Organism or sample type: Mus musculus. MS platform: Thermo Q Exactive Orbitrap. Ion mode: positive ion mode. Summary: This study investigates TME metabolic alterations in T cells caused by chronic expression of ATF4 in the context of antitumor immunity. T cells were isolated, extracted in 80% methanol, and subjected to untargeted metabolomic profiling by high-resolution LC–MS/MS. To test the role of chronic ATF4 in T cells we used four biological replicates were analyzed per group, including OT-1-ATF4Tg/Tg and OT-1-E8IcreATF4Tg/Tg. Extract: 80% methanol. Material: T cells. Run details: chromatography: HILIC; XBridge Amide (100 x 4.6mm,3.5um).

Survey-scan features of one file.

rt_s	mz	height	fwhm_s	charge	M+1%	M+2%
668	615.153	1.0e5	13	-	-	-
668	132.119	1.0e5	27	-	-	-
668	152.888	3.5e4	12	-	-	-
668	261.123	3.0e4	27	-	-	-
668	158.922	2.6e4	13	-	-	-
668	175.131	2.6e4	17	-	-	-
668	118.101	2.5e4	24	-	-	-
668	154.122	2.2e4	10	-	-	-
668	165.113	2.1e4	8	-	-	-
670	158.912	2.5e5	12	-	-	-
670	199.939	6.7e4	8	-	-	-
670	180.894	6.4e4	7	-	-	-
671	132.084	9.5e4	48	-	-	-
671	153.957	5.3e4	13	-	-	-
671	332.791	3.3e4	7	-	-	-
671	269.107	2.0e4	29	-	-	-
673	196.868	2.7e5	17	-	-	-
673	96.928	2.6e5	7	-	-	-
673	310.809	8.2e4	12	-	-	-
673	252.834	7.3e4	17	-	-	-
673	312.807	4.3e4	18	-	-	-
673	288.195	2.8e4	47	-	-	-
673	160.116	2.2e4	20	-	-	-
675	203.223	4.6e5	30	1	9	-
675	147.162	9.1e4	54	-	-	-
675	122.071	3.9e4	24	-	-	-
675	245.233	3.7e4	13	-	-	-
675	342.180	3.3e4	161	-	-	-
675	156.149	3.3e4	47	-	-	-
675	288.772	3.2e4	12	-	-	-
675	310.285	3.0e4	17	-	-	-
676	132.097	4.0e5	27	-	-	-
676	265.111	2.9e5	17	1	12	-
676	133.099	2.0e5	52	-	-	-
676	213.207	6.3e4	23	-	-	-
676	233.078	6.0e4	28	-	-	-
676	286.774	5.7e4	13	-	-	-
676	284.269	4.2e4	25	-	-	-
676	251.150	3.4e4	59	-	-	-
678	132.097	4.3e5	33	-	-	-
678	395.410	2.1e5	22	-	-	-
678	121.065	8.9e4	212	-	-	-
678	234.928	5.3e4	8	-	-	-
678	348.765	5.2e4	12	-	-	-
678	152.143	4.7e4	39	-	-	-
678	270.807	4.6e4	10	-	-	-
678	294.845	4.0e4	12	-	-	-
678	412.753	3.8e4	7	-	-	-
678	120.093	2.6e4	40	-	-	-
680	214.840	2.3e5	13	-	-	-
680	268.808	2.1e5	12	-	-	-
680	176.884	1.6e5	15	-	-	-
680	310.819	1.3e5	12	-	-	-
680	165.967	7.2e4	17	-	-	-
680	109.917	6.3e4	18	-	-	-
680	312.798	5.6e4	12	-	-	-
680	350.753	5.5e4	10	-	-	-
680	366.785	5.1e4	7	-	-	-
680	136.951	4.4e4	13	-	-	-
680	408.795	4.3e4	7	-	-	-
680	312.817	4.3e4	10	-	-	-
680	98.000	3.9e4	18	-	-	-
680	140.107	3.1e4	17	-	-	-
681	702.070	3.8e5	15	1	25	13
681	136.934	3.1e5	13	-	-	-
681	740.026	1.6e5	15	-	-	-
681	206.982	1.3e5	20	-	-	-
681	136.932	1.1e5	18	-	-	-
681	164.935	6.7e4	17	-	-	-
681	77.926	5.8e4	15	-	-	-
681	123.920	5.6e4	17	-	-	-
681	266.151	5.4e4	18	-	-	-
681	414.215	5.3e4	20	-	-	-
681	405.008	4.5e4	12	-	-	-
681	310.828	4.2e4	12	-	-	-
681	189.052	3.7e4	17	-	-	-
681	839.981	2.7e4	8	-	-	-
681	143.118	2.4e4	30	-	-	-
683	205.961	1.3e5	17	-	-	-
683	208.997	8.2e4	17	-	-	-
683	136.959	6.6e4	12	-	-	-
683	136.928	4.8e4	8	-	-	-
683	195.996	4.7e4	15	-	-	-
683	314.787	3.5e4	12	-	-	-
683	188.911	3.4e4	17	-	-	-
685	96.928	5.5e5	15	-	-	-
685	290.883	5.5e5	12	-	-	-
685	430.870	4.9e5	12	1	8	31
685	334.873	4.2e5	12	-	-	-
685	193.998	3.3e5	18	-	-	-
685	264.927	3.1e5	13	-	-	-
685	79.991	3.1e5	8	-	-	-
685	114.893	2.9e5	20	-	-	-
685	372.828	2.4e5	12	-	-	-
685	274.852	2.1e5	12	-	-	-
685	140.936	2.0e5	18	-	-	-
685	210.873	1.6e5	15	-	-	-
685	336.852	1.6e5	12	-	-	-
685	276.831	1.4e5	17	-	-	-
685	140.917	1.4e5	17	-	-	-
685	338.831	1.4e5	15	-	-	-
685	308.849	1.2e5	12	-	-	-
685	528.847	1.1e5	10	-	-	-
685	530.827	1.1e5	10	-	-	-
685	238.875	1.1e5	18	-	-	-
685	174.896	9.9e4	18	-	-	-
685	362.904	9.5e4	12	-	-	-
685	220.901	9.2e4	15	-	-	-
685	310.847	9.0e4	12	-	-	-
685	336.889	8.8e4	12	-	-	-
685	180.871	8.6e4	17	-	-	-
685	121.016	8.2e4	27	-	-	-
685	250.808	7.5e4	15	-	-	-
685	376.787	7.0e4	15	-	-	-
685	241.998	7.0e4	17	-	-	-
685	232.841	7.0e4	15	-	-	-
685	116.891	6.8e4	17	-	-	-
685	434.829	6.8e4	10	-	-	-
685	318.878	6.2e4	12	-	-	-
685	434.848	6.0e4	8	-	-	-
685	276.850	5.8e4	13	-	-	-
685	438.787	5.8e4	15	-	-	-
685	680.927	5.7e4	10	-	-	-
685	512.874	5.6e4	10	-	-	-
685	291.975	5.4e4	13	-	-	-
685	330.818	5.1e4	7	-	-	-
685	138.933	5.1e4	7	-	-	-
685	252.805	4.8e4	13	-	-	-
685	83.062	4.3e4	17	-	-	-
685	278.951	4.3e4	10	-	-	-
685	204.906	4.0e4	10	-	-	-
685	338.850	3.9e4	12	-	-	-
685	278.829	3.9e4	15	-	-	-
685	532.825	3.7e4	8	-	-	-
685	340.829	3.7e4	15	-	-	-
685	628.802	3.5e4	7	-	-	-
685	169.961	3.3e4	10	-	-	-
685	214.118	2.4e4	7	-	-	-
686	584.088	4.6e5	15	1	17	-
686	156.042	3.8e5	18	-	-	-
686	136.935	3.7e5	17	-	-	-
686	358.252	2.5e5	20	1	16	-
686	238.913	2.2e5	13	-	-	-
686	348.070	2.0e5	47	-	-	-
686	335.073	1.8e5	15	-	-	-
686	122.924	1.8e5	17	-	-	-
686	292.882	1.3e5	12	-	-	-
686	642.973	1.2e5	13	-	-	-
686	136.947	1.2e5	15	-	-	-
686	432.850	1.2e5	12	-	-	-
686	336.871	1.2e5	12	-	-	-
686	305.990	1.1e5	15	-	-	-
686	212.851	1.1e5	15	-	-	-
686	168.862	1.1e5	18	-	-	-
686	374.808	8.8e4	12	-	-	-
686	374.826	8.6e4	10	-	-	-
686	80.987	8.4e4	22	-	-	-
686	386.025	7.3e4	12	-	-	-
686	212.870	7.3e4	15	-	-	-
686	373.029	6.6e4	8	-	-	-
686	170.859	6.3e4	17	-	-	-
686	396.413	6.1e4	27	-	-	-
686	151.951	5.9e4	17	-	-	-
686	152.935	5.8e4	17	-	-	-
686	410.985	5.8e4	8	-	-	-
686	532.806	5.5e4	10	-	-	-
686	534.785	5.0e4	10	-	-	-
686	470.806	4.6e4	10	-	-	-
686	237.979	4.5e4	22	-	-	-
686	436.808	4.4e4	15	-	-	-
686	741.027	4.1e4	13	-	-	-
686	294.929	3.9e4	7	-	-	-
686	140.942	3.3e4	10	-	-	-
688	605.017	2.1e5	15	1	22	-
688	79.993	5.1e4	7	-	-	-
688	423.981	3.8e4	13	-	-	-
688	137.065	2.8e4	54	-	-	-
690	416.876	4.8e4	10	-	-	-
690	320.878	4.6e4	10	-	-	-
691	212.043	4.3e5	10	-	-	-
691	162.899	4.0e5	8	-	-	-
691	274.909	3.3e5	10	-	-	-
691	414.896	2.9e5	13	-	-	-
691	318.899	1.6e5	8	-	-	-
691	258.878	1.4e5	8	-	-	-
691	249.999	1.1e5	8	-	-	-
691	356.855	1.0e5	13	-	-	-
691	274.104	8.1e4	17	-	-	-
691	724.051	5.0e4	8	-	-	-
693	132.098	3.8e5	20	-	-	-
693	480.926	3.8e5	7	-	-	-
693	302.925	3.0e5	7	-	-	-
693	96.922	2.9e5	10	-	-	-
693	340.881	2.5e5	5	-	-	-
693	686.096	2.4e5	7	-	-	-
693	248.954	2.4e5	8	-	-	-
693	400.920	2.0e5	7	-	-	-
693	242.904	1.6e5	7	-	-	-
693	330.956	1.3e5	8	-	-	-
693	184.920	1.1e5	7	-	-	-
693	98.919	9.6e4	7	-	-	-
693	194.899	9.0e4	7	-	-	-
693	80.954	8.9e4	7	-	-	-
693	589.043	8.4e4	7	-	-	-
693	124.059	8.0e4	55	-	-	-
693	62.060	7.8e4	264	-	-	-
693	118.082	7.6e4	15	-	-	-
693	708.078	7.3e4	7	-	-	-
693	326.905	6.9e4	8	-	-	-
693	189.988	6.3e4	8	-	-	-
693	222.939	5.6e4	7	-	-	-
695	192.040	4.4e5	15	-	-	-
695	232.980	3.9e5	23	-	-	-
695	146.925	2.7e5	12	-	-	-
695	226.930	2.6e5	8	-	-	-
695	406.910	2.1e5	7	-	-	-
695	178.024	1.7e5	20	-	-	-
695	288.930	1.3e5	13	-	-	-
695	466.950	1.0e5	10	-	-	-
695	191.008	8.7e4	8	-	-	-
695	570.915	8.1e4	8	-	-	-
695	132.086	4.8e4	22	-	-	-
696	286.951	5.3e5	16	-	-	-
696	546.955	4.0e5	20	-	-	-
696	266.923	1.7e5	13	-	-	-
696	310.912	1.6e5	10	-	-	-
696	274.043	1.5e5	26	-	-	-
696	548.934	1.3e5	8	-	-	-
696	244.960	1.0e5	8	-	-	-
696	120.962	1.0e5	10	-	-	-
696	534.940	9.2e4	13	-	-	-
696	284.988	8.3e4	7	-	-	-
696	182.986	4.5e4	8	-	-	-
698	178.925	1.4e5	13	-	-	-
698	168.946	1.0e5	8	-	-	-
698	284.959	7.6e4	7	-	-	-
698	734.920	6.7e4	11	-	-	-
699	314.982	4.2e5	21	-	-	-
699	614.961	1.9e5	11	-	-	-
699	882.951	1.5e5	26	-	-	-
699	202.962	1.4e5	10	-	-	-
699	262.925	1.0e5	12	-	-	-
699	243.995	8.0e4	15	-	-	-
701	532.960	3.6e5	33	-	-	-
701	260.928	2.8e5	21	-	-	-
701	554.942	2.8e5	31	-	-	-
701	450.958	2.8e5	25	-	-	-
701	628.957	2.5e5	18	-	-	-
701	105.038	2.3e5	7	-	-	-
701	270.957	1.9e5	25	-	-	-
701	396.985	1.8e5	23	-	-	-
701	202.959	1.8e5	12	-	-	-
701	284.956	1.4e5	10	-	-	-
701	352.959	1.2e5	8	-	-	-
701	644.930	1.1e5	13	-	-	-
703	390.936	5.5e5	23	-	-	-
703	718.947	2.7e5	20	-	-	-
703	858.990	2.6e5	21	-	-	-
703	472.939	2.1e5	16	-	-	-
703	104.979	2.0e5	16	-	-	-
703	710.960	1.7e5	13	-	-	-
703	186.975	1.6e5	13	-	-	-
703	542.962	1.4e5	11	-	-	-
703	214.990	1.1e5	11	-	-	-
703	164.930	1.1e5	21	-	-	-
703	215.040	1.0e5	31	-	-	-
703	168.123	5.8e4	203	-	-	-
704	173.128	4.8e5	158	-	-	-
704	776.988	3.8e5	16	1	24	-
704	174.014	2.9e5	38	-	-	-
704	342.930	2.0e5	16	-	-	-
704	478.988	1.1e5	20	-	-	-
704	370.052	5.8e4	16	-	-	-
706	257.037	1.3e5	43	-	-	-
706	64.010	1.2e5	18	-	-	-
706	246.933	9.2e4	18	-	-	-
708	120.003	1.9e5	72	-	-	-
708	234.025	1.4e5	13	-	-	-
708	160.034	1.4e5	39	-	-	-
708	428.037	1.1e5	7	-	-	-
709	246.951	5.4e5	69	-	-	-
709	186.978	1.9e5	10	-	-	-
709	105.001	1.5e5	7	-	-	-
709	780.980	1.5e5	15	-	-	-
709	583.963	1.4e5	20	-	-	-
709	505.953	1.2e5	39	-	-	-
711	534.975	5.3e5	33	-	-	-
711	185.165	4.0e5	26	-	-	-
711	269.018	3.6e5	23	-	-	-
711	175.034	3.0e5	48	-	-	-
711	636.945	2.9e5	23	-	-	-
711	292.053	1.4e5	13	-	-	-
711	350.919	1.3e5	25	-	-	-
711	645.997	1.3e5	15	-	-	-
711	69.045	1.0e5	25	-	-	-
711	726.933	9.7e4	16	-	-	-
711	123.971	8.3e4	28	-	-	-
713	121.974	2.2e5	61	-	-	-
713	177.050	2.0e5	72	-	-	-
713	203.077	1.0e5	21	-	-	-
713	354.960	6.9e4	8	-	-	-
713	414.954	6.7e4	11	-	-	-
714	186.981	3.8e5	38	-	-	-
714	751.960	1.8e5	21	-	-	-
714	574.963	1.4e5	18	-	-	-
714	259.052	1.3e5	23	-	-	-
714	550.949	9.9e4	18	-	-	-
714	104.963	9.0e4	20	-	-	-
714	91.972	8.1e4	25	-	-	-
714	162.998	7.0e4	15	-	-	-
716	106.996	5.1e5	28	-	-	-
716	164.948	3.3e5	39	-	-	-
716	322.970	3.0e5	25	-	-	-
716	268.915	2.3e5	43	-	-	-
716	105.004	2.3e5	33	-	-	-
716	878.959	1.5e5	8	-	-	-
716	216.022	1.5e5	30	-	-	-
716	203.977	1.4e5	70	-	-	-
716	535.964	9.9e4	10	-	-	-
716	132.003	9.8e4	26	-	-	-
716	259.176	7.9e4	21	-	-	-
716	183.113	7.3e4	10	-	-	-
718	146.013	3.1e5	39	-	-	-
718	698.979	2.4e5	26	-	-	-
718	202.943	2.0e5	11	-	-	-
718	810.002	1.3e5	21	-	-	-
718	792.962	1.2e5	28	-	-	-
718	156.985	9.8e4	48	-	-	-
718	230.001	8.3e4	11	-	-	-
719	268.974	2.9e5	16	-	-	-
719	132.097	2.6e5	41	-	-	-
719	300.988	1.1e5	16	-	-	-
721	218.009	2.2e5	30	-	-	-
721	104.985	1.9e5	46	-	-	-
721	658.481	1.4e5	21	-	-	-
721	409.962	1.0e5	30	-	-	-
721	142.948	9.9e4	10	-	-	-
721	130.958	9.1e4	8	-	-	-
722	227.991	5.3e5	64	-	-	-
722	136.006	3.1e5	44	-	-	-
722	410.939	1.5e5	54	-	-	-
722	120.987	1.5e5	52	-	-	-
722	163.133	1.2e5	314	-	-	-
722	546.998	1.1e5	16	-	-	-
722	82.052	9.2e4	10	-	-	-
722	105.998	8.6e4	16	-	-	-
724	616.976	4.2e5	30	-	-	-
724	187.024	3.5e5	43	-	-	-
724	104.998	2.5e5	20	-	-	-
724	739.981	2.4e5	31	-	-	-
724	82.945	2.4e5	39	-	-	-
724	268.951	2.2e5	23	-	-	-
724	458.945	2.1e5	51	-	-	-
724	576.477	2.1e5	57	-	-	-
724	117.102	1.4e5	7	-	-	-
724	338.020	1.3e5	31	-	-	-
724	298.025	1.2e5	26	-	-	-
724	202.155	1.2e5	23	-	-	-
724	464.994	1.0e5	13	-	-	-
726	435.986	3.3e5	62	-	-	-
726	755.953	2.4e5	36	-	-	-
726	450.018	1.5e5	25	-	-	-
726	398.923	1.2e5	8	-	-	-
726	121.065	1.1e5	43	-	-	-
726	158.165	9.9e4	15	-	-	-
726	80.993	7.2e4	18	-	-	-
727	77.969	1.4e5	30	-	-	-
727	486.990	1.2e5	18	-	-	-
727	187.030	1.1e5	20	-	-	-
727	814.995	9.0e4	18	-	-	-
729	432.979	2.7e5	21	-	-	-
729	654.967	2.5e5	43	-	-	-
729	350.972	2.3e5	13	-	-	-
729	728.001	2.1e5	10	-	-	-
729	472.001	2.1e5	30	-	-	-
729	726.933	1.6e5	20	-	-	-
729	339.040	1.6e5	20	-	-	-
731	328.953	3.4e5	67	-	-	-
731	621.471	3.0e5	13	-	-	-
731	186.979	2.9e5	43	-	-	-
731	256.017	2.2e5	36	-	-	-
731	587.956	1.9e5	44	-	-	-
731	228.992	1.6e5	25	-	-	-
731	492.942	1.4e5	70	-	-	-
731	496.957	1.2e5	16	-	-	-
731	833.964	1.2e5	18	-	-	-
732	410.956	2.4e5	41	-	-	-
732	269.048	2.3e5	34	-	-	-
732	177.069	1.9e5	16	-	-	-
732	186.973	1.9e5	23	-	-	-
732	492.960	1.7e5	61	-	-	-
732	79.029	1.5e5	33	-	-	-
732	62.486	8.3e4	43	-	-	-
734	490.963	5.3e5	61	-	-	-
734	572.965	3.9e5	47	-	-	-
734	146.025	3.4e5	43	-	-	-
734	105.005	2.7e5	28	-	-	-
734	134.019	2.5e5	72	-	-	-
734	147.016	2.2e5	72	-	-	-
734	535.477	2.1e5	39	-	-	-
